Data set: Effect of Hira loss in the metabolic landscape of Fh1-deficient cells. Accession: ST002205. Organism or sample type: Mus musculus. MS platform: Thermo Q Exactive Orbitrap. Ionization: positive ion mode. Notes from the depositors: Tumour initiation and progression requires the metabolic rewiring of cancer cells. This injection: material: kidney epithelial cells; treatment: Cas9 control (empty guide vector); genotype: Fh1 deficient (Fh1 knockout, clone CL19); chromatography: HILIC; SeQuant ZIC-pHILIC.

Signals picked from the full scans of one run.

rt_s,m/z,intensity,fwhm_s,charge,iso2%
792,779.607,3.5e5,13,-,-
792,370.233,2.7e5,36,-,-
792,164.128,2.3e5,7,-,-
793,263.087,2.0e6,7,1,-
793,245.076,3.9e5,7,-,-
794,779.516,4.8e5,14,-,-
794,610.183,3.1e5,14,-,-
794,779.335,2.5e5,9,-,-
794,250.988,2.4e5,16,-,-
794,210.113,2.0e5,13,-,-
795,114.091,1.4e6,30,1,-
795,249.072,7.2e5,7,-,-
795,332.185,3.4e5,58,-,-
796,179.128,1.4e6,14,-,-
796,190.957,2.6e5,9,-,-
797,212.115,3.5e5,20,-,-
797,212.128,2.3e5,12,-,-
800,251.175,2.6e5,13,-,-
801,714.975,5.4e5,13,-,-
802,125.071,1.8e6,119,-,-
802,102.128,1.5e6,35,-,-
802,714.724,9.2e5,27,-,-
802,91.054,3.9e5,11,-,-
802,99.055,3.3e5,32,-,-
803,659.899,3.3e5,5,-,-
803,106.086,2.2e5,36,-,-
803,212.065,2.2e5,27,-,-
804,212.075,3.5e5,18,-,-
806,714.893,6.6e5,16,-,-
807,383.217,2.0e6,329,-,-
807,196.080,4.1e5,26,-,-
807,857.266,2.9e5,9,-,-
807,151.032,1.9e5,16,-,-
809,98.983,4.9e5,6,-,-
809,779.698,4.8e5,11,-,-
809,714.390,3.6e5,9,-,-
809,659.822,3.6e5,13,-,-
809,117.066,3.2e5,49,-,-
809,306.075,2.3e5,28,-,-
810,779.515,5.2e5,13,-,-
